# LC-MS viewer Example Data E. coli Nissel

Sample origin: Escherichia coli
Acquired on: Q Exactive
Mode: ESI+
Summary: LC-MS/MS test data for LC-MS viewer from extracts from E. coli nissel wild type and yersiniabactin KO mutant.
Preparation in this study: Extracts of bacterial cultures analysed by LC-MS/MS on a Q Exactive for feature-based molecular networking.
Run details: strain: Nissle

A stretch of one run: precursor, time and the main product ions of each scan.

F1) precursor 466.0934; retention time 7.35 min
> 30 %: 190.032 466.093 226.053 293.041 258.026 | 10–30 %: 207.059 178.032 265.046 331.057 225.051 180.048 363.084 349.067 | ≤ 10 %: 404.092 260.042 182.063 198.057 174.058 222.004 224.020 173.071 154.032

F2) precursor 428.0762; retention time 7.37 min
> 30 %: 190.032 428.076 387.081 | 10–30 %: 265.047 173.071 311.052 257.041 207.059 | ≤ 10 %: 222.005 325.067 180.047 140.068 224.019 293.040 161.071 410.069 100.022 112.022 382.083 126.037 211.053 188.037

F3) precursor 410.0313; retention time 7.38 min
> 30 %: 261.015 410.030 | 10–30 %: 364.023 | ≤ 10 %: 307.020 203.027 141.978 392.019 261.043 97.065 302.041 288.026 143.993 219.988 123.080 157.849 112.021 99.044 229.042

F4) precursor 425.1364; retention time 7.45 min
> 30 %: 425.138 | 10–30 %: 123.042 237.110 | ≤ 10 %: 90.977 220.934 288.922 181.084 295.152 137.057 179.068 193.084 195.099 121.062 239.093 177.089 195.800 223.741 151.073 127.052 136.909

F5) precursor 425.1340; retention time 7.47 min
> 30 %: 425.137 237.110 123.042 | 10–30 %: 90.977 220.934 181.084 137.057 195.099 179.068 288.923 295.152 | ≤ 10 %: 293.137 193.084 177.088 382.140 188.169 84.966

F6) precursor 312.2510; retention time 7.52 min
> 30 %: 144.063 | 10–30 %: 267.217 268.225 312.251 | ≤ 10 %: 143.055 220.204 96.042

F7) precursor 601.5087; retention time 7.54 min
> 30 %: 144.063 312.251 | 10–30 %: 268.224 267.217 | ≤ 10 %: 220.203 290.269 143.056 96.042 123.042 122.861 523.432 128.956 112.036

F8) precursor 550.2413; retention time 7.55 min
> 30 %: 452.262 208.058 | 10–30 %: 267.194 | ≤ 10 %: 83.011 138.055 97.065 433.325

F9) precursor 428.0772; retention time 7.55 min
> 30 %: 190.032 428.076 | 10–30 %: 265.046 173.071 222.005 257.042 | ≤ 10 %: 311.052 207.059 140.068 387.082 275.049 325.069 224.020 97.065 120.045 138.056 191.041 163.021 144.861 165.945 180.049 151.878

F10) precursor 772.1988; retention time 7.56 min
> 30 %: 325.071 585.130 | 10–30 %: 190.032 291.083 261.069 293.099 207.063 | ≤ 10 %: 772.200 188.074 325.035 655.175 290.271 501.045 398.066 307.977 550.483 293.041 644.820 368.916 700.159 133.945 126.004

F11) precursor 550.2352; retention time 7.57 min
> 30 %: 452.262 208.058 | 10–30 %: 267.193 | ≤ 10 %: 283.050 452.199 83.011 91.866 138.055 378.126

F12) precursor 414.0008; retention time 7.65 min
> 30 %: 370.012 414.001 | 10–30 %: 168.954 | ≤ 10 %: 246.001 140.068 113.060 142.939 97.065 354.986 123.081 88.076 101.060 123.911

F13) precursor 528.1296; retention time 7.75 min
> 30 %: 190.032 261.070 341.063 | 10–30 %: 191.040 528.129 291.027 | ≤ 10 %: 178.032 262.078 179.040 138.055 379.080 227.081 395.055 411.104 206.050 496.105 186.076 273.015 263.031 140.069 206.030 233.076

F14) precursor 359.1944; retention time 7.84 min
> 30 %: 359.192 | 10–30 %: 315.202 341.182 159.998 | ≤ 10 %: 104.009 123.041 137.058 141.987 197.078 244.165 270.182 211.093 315.234 285.132 271.116 116.009 326.272 268.843

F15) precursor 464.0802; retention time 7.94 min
> 30 %: 222.022 464.077 244.046 291.026 | 10–30 %: 305.005 343.021 420.087 261.015 | ≤ 10 %: 210.058 200.056 203.028 198.058 140.053 113.042 245.038 166.069 186.057 221.038 176.017 153.061 86.006 154.068

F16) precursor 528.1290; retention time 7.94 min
> 30 %: 190.032 261.069 341.063 | 10–30 %: 191.040 291.026 | ≤ 10 %: 528.130 411.105 227.082 262.078 178.032 496.102 273.017 379.078 138.055 179.039 233.074 434.118 206.051 97.065 395.054

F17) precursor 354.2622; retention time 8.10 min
> 30 %: 186.074 268.225 | 10–30 %: 267.217 354.262 310.235 | ≤ 10 %: 309.227 185.066 138.053 220.204 242.248 96.042 84.960 88.076 97.065 91.868 123.081 139.145

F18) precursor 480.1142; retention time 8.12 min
> 30 %: 293.042 222.004 | 10–30 %: 275.031 276.015 | ≤ 10 %: 190.032 205.043 359.051 178.032 154.032 182.027 265.047

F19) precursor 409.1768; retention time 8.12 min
> 30 %: 409.175 273.144 | 10–30 %: 307.986 237.110 261.999 178.032 365.040 179.035 123.042 | ≤ 10 %: 187.946 306.983 260.996 351.179 221.115 260.002 177.088 97.064 289.995 141.048 295.151 258.999 291.157

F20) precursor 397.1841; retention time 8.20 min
> 30 %: 190.032 365.099 | 10–30 %: 212.074 379.115 244.100 209.079 | ≤ 10 %: 180.048 186.058 397.182 218.085 123.042 261.144 200.075 237.110 113.042 207.059 267.121 137.057 193.083 173.071 204.048 351.138

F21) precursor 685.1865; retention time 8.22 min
> 30 %: 190.032 204.069 295.057 293.041 498.119 | 10–30 %: 222.004 685.185 261.069 | ≤ 10 %: 291.082 275.031 568.161 170.951 103.999 370.283 540.179

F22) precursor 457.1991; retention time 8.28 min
> 30 %: 123.042 137.057 121.062 | 10–30 %: 197.079 181.084 411.934 193.084 327.141 457.195 267.121 179.068 253.103 | ≤ 10 %: 195.100 237.112 179.106 164.081 165.053 223.094 213.784 217.244 211.094 216.111

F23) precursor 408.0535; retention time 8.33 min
> 30 %: 178.032 141.048 364.061 190.032 | 10–30 %: 306.962 318.074 224.020 207.059 231.026 158.009 | ≤ 10 %: 100.022 180.048 185.020 174.028 211.036 284.085 126.037 265.045 362.008 153.048 305.971 304.968

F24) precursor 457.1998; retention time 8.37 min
> 30 %: 123.042 137.057 | 10–30 %: 121.062 197.078 179.068 193.083 181.084 | ≤ 10 %: 327.142 164.081 195.098 253.105 406.976 280.187 267.120 188.822 125.021 141.089

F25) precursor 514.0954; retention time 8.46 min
> 30 %: 327.029 190.032 | 10–30 %: 206.051 191.040 514.096 262.077 | ≤ 10 %: 263.085 397.071 207.058 222.004 188.074 245.075 89.060 293.042 308.045 326.989 413.052 178.032 224.019 205.044 173.071 244.067

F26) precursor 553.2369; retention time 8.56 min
> 30 %: 553.240 | 10–30 %: 147.080 375.178 | ≤ 10 %: 123.042 277.143 325.279 100.062 131.977 346.033 137.057 84.060

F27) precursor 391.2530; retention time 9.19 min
> 30 %: 391.255 149.024 155.043 | 10–30 %: 374.231 | ≤ 10 %: 167.034 138.016 277.179 97.065 151.028 171.794 75.963

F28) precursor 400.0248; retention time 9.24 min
> 30 %: 366.037 400.025 | 10–30 %: 305.005 | ≤ 10 %: 219.989 261.015 112.022 382.015

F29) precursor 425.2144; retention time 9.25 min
> 30 %: 237.110 123.042 425.211 90.977 220.935 | 10–30 %: 193.084 295.153 137.058 195.099 181.084 179.068 288.921 177.088 121.062 351.178 209.079 | ≤ 10 %: 197.078 235.130 251.127 253.104 293.136 223.095

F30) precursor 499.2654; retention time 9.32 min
> 30 %: 147.081 | 10–30 %: 123.042 158.964 | ≤ 10 %: 226.951 90.977 111.080 237.110 153.092 91.054 137.058 181.084 295.151 179.068 81.034 195.099 123.081 197.079 179.104 309.167 97.065

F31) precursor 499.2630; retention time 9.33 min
> 30 %: 147.080 | 10–30 %: 123.042 90.977 158.964 | ≤ 10 %: 226.952 153.091 237.110 111.081 137.058 181.083 91.054 195.100 193.084 335.185 197.079 81.034 171.102 165.091 369.189 123.080 179.068 109.065

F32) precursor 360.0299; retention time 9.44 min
> 30 %: 240.993 163.075 | 10–30 %: 360.030 105.034 | ≤ 10 %: 155.994

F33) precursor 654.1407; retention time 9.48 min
> 30 %: 303.083 423.104 188.074 | ≤ 10 %: 116.016 596.825 446.910 284.979 124.844 194.116

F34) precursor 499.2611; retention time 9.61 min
> 30 %: 147.081 | 10–30 %: 90.977 226.952 123.042 158.964 | ≤ 10 %: 153.091 111.081 237.110 137.058 123.080 81.034 171.102 91.054 181.084 193.083 109.065 179.069 195.099

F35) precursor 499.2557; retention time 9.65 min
> 30 %: 90.977 226.952 158.964 123.042 147.081 237.110 | 10–30 %: 181.084 137.057 179.068 369.189 197.078 193.085 295.152 195.100 | ≤ 10 %: 235.131 267.120 121.062 309.167 123.080 209.079 251.126 253.104

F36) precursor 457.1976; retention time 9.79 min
> 30 %: 123.042 137.057 | 10–30 %: 197.079 121.062 193.084 179.068 181.084 211.094 327.143 195.099 253.105 | ≤ 10 %: 237.110 267.123 196.070 267.156 165.052 457.191 184.979 221.116 164.081 224.104 136.084

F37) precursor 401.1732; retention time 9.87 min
> 30 %: 123.042 137.057 197.078 | 10–30 %: 211.094 401.177 271.116 179.067 121.062 | ≤ 10 %: 253.106 327.142 91.867 128.953 97.065 125.021 181.084 237.111 123.080 165.052 195.099 193.084 102.898 235.131

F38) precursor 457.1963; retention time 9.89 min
> 30 %: 123.042 137.057 | 10–30 %: 197.078 121.062 193.083 237.110 267.120 179.068 181.083 457.198 165.051 | ≤ 10 %: 223.093 184.889 327.142 295.153 164.080 123.080 195.100 253.105 269.137 276.969 91.868

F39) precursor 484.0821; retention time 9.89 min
> 30 %: 190.032 484.082 279.062 | 10–30 %: 367.057 379.057 | ≤ 10 %: 233.074 224.020 222.004 306.049 394.068 280.046 96.081 248.006 191.040 178.032 245.075 307.057 160.025 395.051 261.069 126.037 331.057

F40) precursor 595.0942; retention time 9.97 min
> 30 %: 595.093 | 10–30 %: 140.014 123.041 | ≤ 10 %: 565.084 549.106 519.092 209.078 214.940 469.485 312.974 137.057 177.999

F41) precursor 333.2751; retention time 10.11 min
> 30 %: 333.276 | ≤ 10 %: 89.060 275.124 95.086 109.102 151.096 123.080 85.101 265.103 91.865 121.101 276.094 260.861

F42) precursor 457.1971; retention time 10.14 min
> 30 %: 123.042 137.057 | 10–30 %: 197.079 121.062 237.110 181.084 179.068 253.105 327.141 193.083 267.120 195.099 | ≤ 10 %: 295.151 91.869 209.078 165.053 109.101 211.094 91.864 164.081 125.021 177.089

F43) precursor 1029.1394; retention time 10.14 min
> 30 %: 548.022 526.040 317.039 | 10–30 %: 502.034 1029.140 | ≤ 10 %: 360.956 348.957 338.975 549.031 547.935 356.984 246.002 379.430 695.804 332.977 317.002 78.927

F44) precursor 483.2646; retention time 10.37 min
> 30 %: 123.042 237.110 483.258 295.151 137.057 | 10–30 %: 181.083 179.068 195.099 193.083 121.062 235.130 353.192 177.088 251.126 223.095 209.078 179.104 409.217 295.057 253.105 | ≤ 10 %: 296.060 221.115

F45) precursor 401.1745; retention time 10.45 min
> 30 %: 123.042 137.057 197.078 401.171 | 10–30 %: 211.094 271.115 179.067 327.142 121.062 253.105 237.110 | ≤ 10 %: 125.021 195.100 165.052 181.083 97.065 193.083 213.109 253.142 109.065 235.130 179.105

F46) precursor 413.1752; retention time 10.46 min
> 30 %: 123.042 209.078 223.094 413.170 283.115 | 10–30 %: 137.057 251.089 179.068 121.062 197.078 181.084 237.110 193.084 265.105 | ≤ 10 %: 207.099 195.099 339.142 163.074 325.162 211.094 165.052 239.089

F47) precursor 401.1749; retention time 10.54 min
> 30 %: 123.042 137.057 197.078 401.170 211.095 | 10–30 %: 271.116 179.068 253.105 253.141 165.053 121.063 327.142 213.109 | ≤ 10 %: 195.099 181.083 312.297 97.065 99.044 125.021 123.080 223.095 113.059

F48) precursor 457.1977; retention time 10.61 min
> 30 %: 123.042 137.057 | 10–30 %: 181.084 197.078 179.068 193.084 121.063 267.120 237.110 295.150 195.100 253.105 184.889 209.078 | ≤ 10 %: 327.141 125.021 251.125 165.052 97.065 221.115 269.134 252.876

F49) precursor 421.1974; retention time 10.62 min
> 30 %: 421.196 190.032 279.062 | ≤ 10 %: 268.173 233.074 242.158 224.019 96.081 302.160 160.025 215.146 375.210 244.172 222.003 123.041 126.037 346.129 173.070 216.922 90.976 97.065 109.101

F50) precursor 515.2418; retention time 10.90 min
> 30 %: 123.042 137.057 515.240 237.110 | 10–30 %: 181.084 197.078 211.094 311.146 193.084 385.184 251.125 195.099 253.105 179.068 | ≤ 10 %: 267.120 123.080 295.150 255.120 325.163 271.115 165.052 367.171

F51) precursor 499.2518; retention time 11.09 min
> 30 %: 123.042 237.110 90.977 499.248 158.964 226.951 181.083 137.057 179.068 195.099 | 10–30 %: 295.151 251.126 311.146 193.084 197.078 177.089 253.104 235.131 369.187 351.177 223.092 309.167

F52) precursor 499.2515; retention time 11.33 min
> 30 %: 123.042 90.977 499.247 237.110 158.964 226.952 137.057 195.099 | 10–30 %: 197.079 179.068 181.084 251.127 235.131 311.146 193.083 295.152 177.089 253.105 369.189 151.073 | ≤ 10 %: 165.053 211.094

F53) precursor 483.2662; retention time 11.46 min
> 30 %: 123.042 237.109 295.152 195.099 181.084 137.057 | 10–30 %: 193.083 179.068 177.089 353.194 121.063 209.079 251.126 311.147 235.129 253.105 221.115 123.081 125.021 253.142 97.065 197.078

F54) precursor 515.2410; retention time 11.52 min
> 30 %: 123.042 137.058 237.110 | 10–30 %: 197.079 515.238 179.068 181.084 195.099 253.104 385.187 175.035 193.083 211.094 255.120 251.127 311.148 | ≤ 10 %: 223.094 179.105 91.865 309.132 267.120 209.079

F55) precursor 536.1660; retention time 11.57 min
> 30 %: 299.062 | 10–30 %: 167.055 344.977 149.045 415.037 91.057 281.051 | ≤ 10 %: 359.028 239.095 283.030 225.043 503.108 223.064 221.084

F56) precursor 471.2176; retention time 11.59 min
> 30 %: 123.042 471.216 209.079 193.083 237.109 137.058 | 10–30 %: 283.115 197.078 181.084 267.120 251.126 281.137 311.146 223.094 211.095 207.100 179.068 341.156 | ≤ 10 %: 195.098 397.184 249.110 323.146

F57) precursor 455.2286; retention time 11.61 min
> 30 %: 123.042 455.224 209.079 237.110 267.121 295.152 193.083 137.058 | 10–30 %: 195.099 181.083 251.126 325.163 179.068 197.079 223.094 121.062 235.130 151.073 283.115 179.105 367.170 211.094

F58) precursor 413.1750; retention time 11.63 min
> 30 %: 123.042 209.079 223.094 137.058 | 10–30 %: 283.115 253.104 237.110 121.062 179.068 181.084 265.105 195.100 197.079 193.084 225.073 251.090 | ≤ 10 %: 339.142 125.021 267.119 211.094 115.075 165.052

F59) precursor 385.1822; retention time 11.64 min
> 30 %: 123.042 385.181 237.110 137.057 197.079 311.147 | 10–30 %: 255.120 179.068 181.083 193.083 183.063 195.099 | ≤ 10 %: 121.062 97.064 177.088 251.124 293.135 123.080 99.044 211.093 223.093 179.104

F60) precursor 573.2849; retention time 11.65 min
> 30 %: 123.042 137.057 237.110 | 10–30 %: 573.286 181.084 197.078 195.099 179.067 295.153 193.083 311.148 200.953 | ≤ 10 %: 179.104 251.125 235.133 443.226 239.125 121.062 183.063 253.106 277.143 351.178

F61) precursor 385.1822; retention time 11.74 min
> 30 %: 123.042 385.181 237.110 137.057 197.078 311.147 | 10–30 %: 255.120 179.068 193.084 181.083 195.099 121.062 | ≤ 10 %: 183.062 177.088 125.020 251.125 139.073 223.093 293.134 211.093 279.120 123.080

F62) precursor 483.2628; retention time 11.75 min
> 30 %: 123.042 483.258 237.110 295.152 137.057 181.084 | 10–30 %: 179.068 195.099 193.084 251.125 121.062 177.089 223.094 235.130 311.146 209.079 197.078 267.121 153.052 353.194 351.175 163.073

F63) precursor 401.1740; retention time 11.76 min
> 30 %: 123.042 137.057 197.079 401.170 | 10–30 %: 211.094 271.115 179.068 253.105 181.084 | ≤ 10 %: 97.065 123.081 195.099 237.109 121.062 193.084 327.142 165.052 139.074 155.067 125.021 91.867 295.152
